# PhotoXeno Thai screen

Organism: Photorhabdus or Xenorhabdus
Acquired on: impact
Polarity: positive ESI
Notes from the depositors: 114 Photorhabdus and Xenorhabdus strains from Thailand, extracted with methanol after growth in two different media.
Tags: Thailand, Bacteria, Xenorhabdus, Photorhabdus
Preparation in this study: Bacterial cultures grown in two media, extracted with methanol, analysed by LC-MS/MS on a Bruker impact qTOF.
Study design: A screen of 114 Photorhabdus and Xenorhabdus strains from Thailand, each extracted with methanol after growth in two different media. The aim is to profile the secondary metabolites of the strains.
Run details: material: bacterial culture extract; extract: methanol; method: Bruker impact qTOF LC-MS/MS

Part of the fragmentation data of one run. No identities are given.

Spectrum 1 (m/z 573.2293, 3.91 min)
mzs: [128.1059, 172.9994, 183.0338, 184.0409, 186.0426, 199.0526, 201.0438, 217.0638, 241.0633, 242.0695, 243.0790, 246.0421, 259.0743, 261.0880, 268.1224, 269.1311, 308.1386, 310.1338, 311.1386, 312.1413, 313.1206, 313.1566, 314.1233, 327.1000, 328.1438, 329.1505, 355.1321, 356.1390, 357.1433, 359.1275, 383.1266, 399.1410, 400.1295, 401.1360, 402.1404, 403.1394]
intensities: [5, 6, 21, 9, 6, 12, 9, 5, 26, 11, 16, 5, 10, 7, 5, 9, 6, 100, 29, 6, 38, 11, 5, 7, 11, 7, 7, 5, 7, 8, 9, 5, 28, 64, 11, 6]

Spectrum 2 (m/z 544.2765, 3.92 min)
mzs: [143.0386, 198.0700, 211.1284, 256.1033, 257.1087, 275.1180, 327.1770, 369.1869, 370.1899, 371.1764, 372.1795, 387.1979]
intensities: [6, 4, 6, 6, 12, 12, 8, 34, 10, 100, 15, 11]

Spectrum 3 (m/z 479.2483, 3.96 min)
mzs: [101.0698, 128.1060, 130.0491, 144.0803, 146.0957, 149.0257, 166.0532, 167.0557, 173.1284, 174.1310, 201.1231, 202.0861, 202.1268, 215.1392, 219.1133, 260.1393, 279.1374, 280.1410, 306.1451, 314.2077, 479.2535]
intensities: [7, 7, 6, 22, 5, 5, 100, 5, 98, 8, 64, 17, 6, 18, 6, 6, 69, 7, 19, 10, 5]

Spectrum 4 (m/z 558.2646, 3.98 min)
mzs: [166.0543, 168.0694, 212.0590, 213.0621, 230.0698, 231.0727, 248.0799, 272.0794, 297.1489, 315.1612, 385.1642, 386.1676, 387.1651, 403.1748, 404.1779]
intensities: [7, 7, 64, 5, 44, 5, 13, 5, 9, 5, 100, 16, 4, 46, 7]

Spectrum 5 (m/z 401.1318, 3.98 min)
mzs: [110.0946, 112.0847, 113.0688, 114.0899, 128.1066, 129.1038, 130.0866, 131.9738, 141.9703, 142.0855, 144.0804, 147.1126, 156.1005, 157.0433, 181.0963, 182.0258, 183.0347, 184.0405, 187.0847, 199.0498, 200.0383, 202.0535, 212.1027, 217.0660, 241.0639, 242.0649, 243.0782, 259.0742, 260.1971, 261.0899, 307.1148, 310.1332, 311.1432, 313.1216, 355.1338, 359.1257]
intensities: [30, 18, 34, 23, 100, 37, 25, 21, 28, 17, 20, 42, 39, 19, 16, 55, 50, 18, 16, 24, 28, 17, 17, 19, 38, 18, 27, 28, 16, 31, 51, 28, 54, 30, 23, 16]

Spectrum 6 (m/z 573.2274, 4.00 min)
mzs: [128.1061, 173.0014, 183.0340, 184.0406, 186.0435, 199.0525, 201.0441, 217.0629, 241.0634, 242.0697, 243.0781, 246.0419, 259.0732, 261.0891, 268.1228, 269.1307, 308.1371, 309.1272, 310.1335, 311.1386, 312.1403, 313.1204, 313.1565, 314.1229, 327.1001, 328.1453, 329.1510, 355.1317, 356.1379, 357.1438, 359.1264, 383.1263, 400.1286, 401.1362, 402.1388, 403.1389]
intensities: [6, 6, 20, 10, 5, 9, 8, 5, 24, 14, 14, 6, 12, 8, 6, 9, 6, 6, 100, 27, 5, 34, 12, 5, 7, 8, 9, 7, 7, 8, 8, 9, 26, 62, 11, 5]

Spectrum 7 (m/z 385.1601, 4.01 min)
mzs: [97.9897, 114.0902, 116.0006, 120.0808, 122.0591, 128.1051, 129.0683, 129.1035, 132.0654, 132.1022, 133.1027, 133.1313, 144.0805, 150.0905, 151.0752, 166.0539, 166.0870, 168.0701, 169.1322, 174.0904, 174.1111, 183.1503, 184.0625, 186.0795, 196.0948, 210.1126, 211.1089, 211.1432, 212.0655, 212.1472, 213.0689, 213.1106, 214.0664, 215.1028, 230.0705, 234.1113]
intensities: [28, 22, 10, 67, 8, 47, 8, 10, 20, 8, 9, 13, 8, 16, 17, 28, 28, 23, 8, 9, 13, 12, 25, 16, 10, 14, 9, 100, 84, 11, 10, 12, 10, 9, 42, 9]

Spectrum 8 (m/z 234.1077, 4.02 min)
mzs: [105.0697, 115.0533, 116.0576, 127.0537, 128.0615, 128.1062, 129.0689, 130.0735, 131.0848, 132.0799, 133.0647, 155.0602, 157.0642, 174.0915]
intensities: [6, 28, 5, 5, 30, 5, 100, 11, 5, 10, 27, 7, 14, 4]

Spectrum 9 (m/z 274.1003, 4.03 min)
mzs: [97.9889, 100.0755, 102.0892, 103.0543, 104.0502, 105.0677, 107.0488, 115.0523, 116.0694, 118.0505, 118.0634, 128.0622, 130.0646, 131.9732, 132.1012, 141.9654, 144.0794, 146.0240, 146.0593, 146.0938, 147.0622, 156.0807, 167.0850, 170.0996, 174.0903, 182.0956, 184.0744, 196.0943, 197.0700, 209.1069, 210.1085, 215.0822, 215.1155, 241.1340, 255.1119, 259.1443]
intensities: [18, 22, 12, 42, 29, 37, 12, 21, 47, 32, 24, 13, 16, 15, 14, 15, 25, 14, 76, 14, 14, 16, 19, 13, 17, 18, 33, 60, 14, 100, 12, 25, 16, 12, 78, 21]

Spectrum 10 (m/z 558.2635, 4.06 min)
mzs: [115.0485, 144.0798, 146.0962, 166.0545, 168.0692, 173.1072, 184.0637, 201.1004, 202.0858, 203.0900, 212.0589, 219.1129, 230.0705, 248.0802, 260.1396, 297.1484, 306.1449, 307.1469, 310.1325, 315.1584, 385.1646, 386.1675, 403.1755, 404.1786]
intensities: [7, 44, 10, 7, 7, 6, 4, 4, 38, 6, 55, 14, 35, 11, 14, 7, 48, 8, 8, 5, 100, 18, 49, 9]

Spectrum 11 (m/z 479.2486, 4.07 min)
mzs: [115.0488, 144.0801, 145.0835, 146.0605, 146.0960, 166.0530, 173.1070, 173.1281, 184.0746, 201.1030, 201.1244, 202.0864, 203.0902, 219.1129, 260.1390, 279.1370, 288.1338, 306.1445, 307.1471, 310.1339]
intensities: [11, 100, 10, 4, 28, 21, 8, 21, 5, 8, 11, 78, 9, 29, 25, 14, 7, 90, 14, 6]

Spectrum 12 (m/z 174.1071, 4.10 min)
mzs: [101.0012, 103.0532, 105.0444, 105.0689, 106.0672, 115.0527, 116.0531, 117.0571, 119.0672, 120.0794, 127.0523, 128.0611, 128.1073, 129.0670, 130.0642, 131.0721, 132.0429, 132.0800, 132.1013, 133.0604, 133.1058, 134.0590, 134.9546, 140.0492, 141.0562, 142.0647, 143.0769, 144.0445, 144.0810, 146.0588, 146.0959, 148.0971, 155.0605, 158.0623, 159.0694, 160.0735]
intensities: [16, 23, 8, 30, 15, 100, 8, 84, 14, 10, 14, 65, 81, 40, 86, 95, 21, 38, 100, 13, 14, 15, 8, 15, 8, 22, 12, 14, 11, 19, 24, 11, 21, 11, 15, 19]

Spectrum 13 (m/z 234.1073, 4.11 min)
mzs: [100.1117, 105.0687, 115.0536, 118.0628, 127.0526, 128.0610, 129.0689, 130.0708, 131.0719, 132.0792, 133.0651, 142.0643, 146.0954, 155.0593, 157.0649, 159.0686, 162.0548, 174.0913, 175.0956]
intensities: [6, 8, 23, 4, 5, 21, 100, 12, 18, 12, 25, 4, 27, 8, 13, 5, 15, 71, 8]

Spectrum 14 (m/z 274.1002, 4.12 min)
mzs: [97.9894, 98.0572, 101.0008, 103.0529, 104.0539, 105.0684, 107.0488, 109.0999, 110.0711, 114.0898, 117.0699, 118.0508, 120.0810, 130.0642, 131.0487, 147.0399, 155.0839, 158.0845, 166.0546, 168.0722, 184.0687, 185.1638, 187.0855, 196.0949, 197.0991, 197.1289, 199.0862, 200.0936, 209.1069, 210.1094, 211.1218, 212.0584, 255.1114, 256.1143, 257.1649, 274.1010]
intensities: [14, 14, 14, 29, 11, 25, 18, 11, 12, 35, 12, 28, 18, 15, 29, 13, 12, 15, 20, 16, 15, 15, 13, 100, 16, 14, 34, 41, 79, 21, 76, 14, 29, 12, 12, 19]

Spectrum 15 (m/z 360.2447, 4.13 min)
mzs: [97.0637, 129.1015, 130.0853, 147.1122, 148.1157, 168.1379, 186.1485, 187.1523, 214.1440, 246.1805, 360.2487]
intensities: [9, 24, 64, 63, 7, 10, 100, 13, 11, 6, 18]

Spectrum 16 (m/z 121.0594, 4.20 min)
mzs: [95.0492, 102.9907, 103.0532, 104.0549, 105.0439, 106.0503]
intensities: [17, 9, 100, 10, 41, 14]

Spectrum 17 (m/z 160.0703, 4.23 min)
mzs: [95.0587, 103.0529, 104.0482, 105.0433, 105.0682, 113.0372, 115.0535, 116.0487, 117.0567, 118.0636, 120.0661, 128.0615, 129.0682, 130.0647, 132.0436, 132.0795, 133.0493, 134.0592, 140.0498, 142.0648, 143.0687]
intensities: [4, 16, 21, 10, 9, 6, 100, 28, 87, 9, 5, 5, 5, 13, 46, 35, 8, 5, 9, 31, 7]

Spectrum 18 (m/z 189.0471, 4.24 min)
mzs: [98.0192, 100.0156, 103.0529, 104.0486, 104.0607, 105.0429, 105.0696, 107.0238, 108.0779, 110.0944, 115.0540, 116.0498, 117.0566, 118.0636, 119.0732, 120.0801, 121.0220, 129.0716, 130.0635, 131.0694, 132.0435, 132.0802, 133.0459, 133.0632, 135.0900, 140.0479, 142.0637, 144.0424, 144.0810, 150.0917, 155.0578, 159.0138, 160.0775, 163.0891, 164.1063, 176.1058]
intensities: [22, 6, 49, 11, 14, 6, 12, 5, 11, 6, 35, 15, 23, 23, 5, 14, 5, 5, 11, 5, 100, 32, 17, 8, 7, 15, 24, 7, 17, 10, 6, 6, 18, 7, 17, 8]

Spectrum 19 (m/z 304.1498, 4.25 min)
mzs: [96.0801, 100.1106, 103.0527, 105.0693, 107.0489, 114.0905, 120.0796, 121.0649, 129.0688, 129.1011, 131.0483, 132.0646, 136.0739, 144.0799, 145.0833, 146.0574, 156.0784, 159.0118, 159.0914, 160.0152, 160.0752, 165.0549, 174.0902, 177.0217, 185.0585, 202.0853, 203.0714, 205.0175, 219.0908, 223.0276, 247.0865, 262.0981, 264.1147, 286.1434, 287.1434, 290.0919]
intensities: [30, 17, 40, 19, 13, 33, 15, 14, 39, 22, 38, 14, 12, 82, 13, 16, 14, 100, 18, 13, 12, 12, 13, 95, 12, 28, 14, 35, 29, 13, 33, 47, 12, 19, 15, 14]

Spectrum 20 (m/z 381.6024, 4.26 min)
mzs: [120.0801, 128.1060, 129.1015, 130.0846, 132.0450, 133.0850, 144.0797, 157.0607, 160.0757, 166.0874, 174.0916, 174.1119, 185.0906, 188.0725, 189.0523, 190.9992, 192.9937, 202.0921, 206.0825, 209.9963, 210.1086, 213.0728, 219.9824, 237.9925, 264.2198, 297.9434, 298.6997, 301.0034, 301.9529, 302.2023, 339.0498, 375.9315, 376.2662, 378.2041, 379.1652, 379.1861]
intensities: [20, 29, 44, 20, 17, 16, 23, 17, 94, 22, 41, 35, 24, 19, 19, 17, 21, 19, 23, 84, 37, 28, 17, 58, 22, 20, 33, 16, 100, 80, 18, 21, 18, 19, 20, 22]

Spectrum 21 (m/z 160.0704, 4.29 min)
mzs: [95.0479, 103.0528, 104.0478, 105.0680, 115.0535, 116.0490, 117.0564, 118.0627, 130.0644, 131.0696, 132.0433, 132.0798, 133.0468, 134.0595, 140.0491, 142.0650, 143.0689]
intensities: [4, 11, 12, 9, 92, 40, 100, 17, 14, 6, 39, 48, 4, 7, 33, 34, 7]

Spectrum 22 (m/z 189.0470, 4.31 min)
mzs: [95.0471, 98.0194, 103.0527, 104.0486, 105.0322, 105.0440, 105.0679, 106.0627, 115.0530, 116.0489, 117.0568, 118.0622, 120.0797, 128.0811, 130.0647, 131.0705, 132.0439, 132.0805, 133.0474, 140.0485, 141.0542, 142.0652, 144.0796, 155.0600, 159.0091, 160.0755, 163.0860, 164.1086]
intensities: [5, 7, 19, 18, 6, 4, 16, 4, 46, 22, 43, 10, 14, 6, 14, 8, 100, 38, 14, 11, 4, 39, 5, 7, 4, 19, 5, 4]

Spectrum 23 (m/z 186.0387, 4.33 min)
mzs: [97.1006, 98.0190, 100.0170, 103.0528, 104.0471, 105.0328, 105.0684, 109.0752, 113.0296, 115.0528, 116.0514, 117.0567, 118.0643, 130.0638, 131.0700, 132.0433, 132.0803, 140.0493, 142.0645, 143.0660, 144.0811, 145.0524, 160.0754, 161.0790, 163.0855, 182.0836, 183.0915, 184.0950]
intensities: [5, 13, 6, 22, 17, 10, 11, 4, 5, 53, 9, 36, 15, 13, 5, 100, 22, 19, 38, 7, 7, 6, 20, 5, 5, 7, 49, 8]

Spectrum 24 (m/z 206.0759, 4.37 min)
mzs: [104.0483, 105.0326, 115.0530, 116.0498, 117.0562, 118.0635, 132.0437, 132.0800, 133.0473, 140.0481, 142.0647, 160.0759]
intensities: [9, 5, 18, 4, 12, 6, 100, 24, 9, 5, 16, 26]

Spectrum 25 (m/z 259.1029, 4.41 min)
mzs: [104.0481, 105.0687, 114.0906, 117.0554, 128.0686, 130.0289, 130.0650, 131.0487, 132.0440, 132.0803, 134.9562, 144.0791, 146.0590, 150.0903, 154.0649, 173.0704, 180.0799, 182.0972, 184.0619, 199.0867, 200.0893, 217.0751, 219.0915]
intensities: [4, 4, 7, 4, 7, 37, 7, 7, 27, 11, 5, 7, 19, 5, 7, 7, 4, 4, 7, 100, 13, 15, 6]

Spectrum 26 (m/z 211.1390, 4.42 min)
mzs: [103.0530, 104.0565, 120.0798, 121.0833]
intensities: [37, 4, 100, 11]

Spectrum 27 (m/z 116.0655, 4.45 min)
mzs: [95.0473, 102.0456, 103.0529, 104.0491, 105.0441]
intensities: [27, 9, 100, 9, 35]

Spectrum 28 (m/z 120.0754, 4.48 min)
mzs: [95.0485, 102.0453, 103.0531, 104.0562, 105.0440, 118.0636]
intensities: [7, 13, 100, 8, 20, 6]

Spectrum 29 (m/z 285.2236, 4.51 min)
mzs: [114.0907, 120.0798, 121.0832, 162.0911, 166.0860, 167.0893, 208.0963]
intensities: [9, 100, 10, 31, 51, 5, 15]

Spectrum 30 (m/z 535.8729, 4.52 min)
mzs: [120.0800, 129.1028, 162.0923, 166.0856, 190.0866, 205.0992, 208.0978, 213.0675, 231.1703, 246.0408, 257.1950, 267.0666, 308.1166, 326.1544, 326.6620, 327.1098, 327.1840, 328.1197, 328.1602, 329.1127, 330.7257, 331.1290, 340.2646, 354.2752, 396.9352, 430.1930, 432.1888, 435.1856, 453.1339, 454.1408, 454.2356, 455.1397, 524.2534, 526.2224, 533.1842, 535.8778]
intensities: [16, 17, 22, 37, 15, 20, 100, 11, 11, 13, 12, 11, 11, 20, 17, 25, 12, 11, 11, 16, 35, 12, 12, 12, 39, 10, 11, 10, 35, 14, 16, 12, 13, 11, 13, 24]

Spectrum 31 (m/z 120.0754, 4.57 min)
mzs: [95.0472, 102.0454, 103.0530, 104.0566, 105.0431, 118.0639]
intensities: [4, 9, 100, 15, 25, 7]

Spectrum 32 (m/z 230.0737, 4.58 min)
mzs: [95.0601, 97.9899, 98.0943, 103.0525, 105.0682, 107.0475, 109.9890, 110.9971, 118.9404, 120.0798, 125.0707, 131.0725, 136.1019, 142.9897, 144.0806, 157.0773, 167.0284, 168.0801, 169.0755, 171.0911, 172.0984, 181.0773, 181.0952, 186.0904, 195.0913, 195.9900, 196.0997, 197.1051, 199.0436, 199.0847, 200.0908, 201.0970, 209.1088, 211.1227, 212.9915, 213.1030]
intensities: [15, 69, 14, 50, 12, 13, 16, 18, 15, 75, 24, 13, 17, 20, 29, 15, 23, 20, 16, 100, 22, 17, 30, 12, 32, 36, 32, 15, 13, 30, 22, 13, 23, 81, 15, 11]

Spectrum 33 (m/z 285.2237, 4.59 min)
mzs: [114.0906, 120.0798, 121.0830, 162.0911, 166.0860, 167.0893, 208.0965, 230.1973]
intensities: [7, 100, 9, 31, 54, 5, 14, 5]

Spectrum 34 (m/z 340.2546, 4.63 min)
mzs: [100.1108, 104.0516, 105.0687, 114.0900, 115.0937, 120.0798, 132.0650, 132.0994, 134.9548, 141.1021, 142.0855, 143.0917, 144.0800, 146.0594, 151.0853, 166.0868, 169.1335, 190.0323, 191.9767, 196.1329, 199.1799, 202.1663, 217.1364, 261.1273, 298.2197, 315.2504]
intensities: [11, 5, 6, 100, 9, 13, 14, 4, 5, 5, 30, 7, 4, 6, 4, 9, 12, 10, 5, 6, 4, 5, 17, 7, 5, 17]

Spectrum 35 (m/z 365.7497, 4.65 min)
mzs: [97.0748, 100.0859, 100.1110, 114.0904, 115.0923, 120.0795, 128.0694, 128.1059, 129.1037, 134.0258, 142.0852, 143.0893, 162.0931, 172.1308, 184.0572, 197.1375, 199.1798, 200.1848, 213.1217, 214.1671, 227.1749, 228.1779, 245.1332, 270.1921, 278.1641, 285.2027, 300.2271, 310.2221, 327.2500, 327.2894, 328.2528, 333.7553, 340.2589, 341.2636, 343.2820, 362.1289]
intensities: [5, 7, 26, 89, 7, 12, 6, 8, 8, 13, 71, 7, 6, 6, 8, 6, 52, 7, 6, 10, 45, 8, 5, 19, 11, 8, 7, 12, 100, 5, 14, 5, 46, 14, 6, 6]

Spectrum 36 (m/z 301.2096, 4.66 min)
mzs: [96.0794, 99.0066, 100.1105, 104.0511, 105.0682, 114.0904, 117.0689, 118.0679, 121.0742, 125.0229, 126.0897, 129.0690, 131.0487, 132.0519, 142.0858, 147.0428, 163.0866, 165.0548, 181.0973, 182.1019, 183.1151, 185.0596, 199.1807, 201.1019, 203.0712, 205.1023, 223.1126, 227.1053, 227.1744, 230.1957, 245.1428, 251.1071, 262.1693, 269.1169, 286.1427, 298.1539]
intensities: [45, 10, 27, 16, 20, 84, 13, 64, 46, 11, 11, 11, 62, 10, 38, 21, 49, 25, 100, 11, 11, 26, 21, 10, 13, 10, 14, 15, 16, 15, 16, 15, 53, 12, 77, 40]

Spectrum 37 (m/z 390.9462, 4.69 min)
mzs: [100.1108, 129.1012, 130.1040, 136.9737, 142.0841, 149.0227, 185.0931, 227.1737, 230.9597, 245.0917, 245.1341, 254.0844, 285.2285, 292.2369, 308.9758, 326.9845, 333.2343, 340.2600, 343.2773, 356.2989, 356.7943, 366.2645, 370.9217, 376.2542, 376.7797, 381.9224, 382.2522, 384.9355, 385.2891, 386.9496, 387.2224, 387.2834, 387.9269, 388.1653, 388.2628, 390.9512]
intensities: [7, 31, 6, 5, 7, 9, 5, 8, 10, 6, 7, 5, 8, 10, 13, 6, 5, 8, 5, 10, 7, 5, 5, 5, 5, 12, 5, 10, 10, 7, 8, 6, 42, 5, 31, 100]

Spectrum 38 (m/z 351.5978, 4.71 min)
mzs: [114.0904, 142.0856, 166.0859, 185.1651, 188.0707, 188.1756, 213.1594, 220.1671, 227.1746, 247.1110, 301.2587, 305.2391, 313.7516, 314.2532, 314.7547, 319.7400, 326.2443, 327.2467, 343.2811]
intensities: [9, 26, 9, 5, 4, 13, 15, 4, 5, 6, 7, 4, 100, 46, 11, 5, 23, 5, 13]

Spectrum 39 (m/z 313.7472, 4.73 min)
mzs: [114.0903, 115.0935, 142.0856, 143.0889, 150.1288, 171.1491, 185.1648, 188.1756, 196.1331, 213.1596, 214.1628, 220.1673, 227.1750, 301.2593, 313.7519]
intensities: [100, 6, 92, 7, 7, 6, 19, 26, 9, 44, 6, 7, 6, 11, 11]

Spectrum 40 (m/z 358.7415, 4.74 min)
mzs: [100.1105, 114.0903, 115.0936, 128.1062, 131.1281, 142.0857, 143.0895, 148.0424, 166.0861, 169.1328, 176.0374, 185.1651, 188.1752, 196.1325, 197.1283, 213.1691, 225.1239, 230.0845, 230.1971, 233.1315, 261.1265, 262.1302, 292.2020, 298.2227, 299.2211, 310.2128, 311.2243, 312.2371, 313.2456, 326.2545, 326.7472, 327.2488, 343.2813, 344.2849, 356.2003, 358.7462]
intensities: [7, 45, 4, 4, 3, 50, 3, 3, 21, 12, 8, 3, 3, 5, 20, 6, 3, 3, 16, 5, 24, 3, 6, 4, 3, 16, 7, 3, 3, 4, 34, 13, 58, 11, 3, 100]
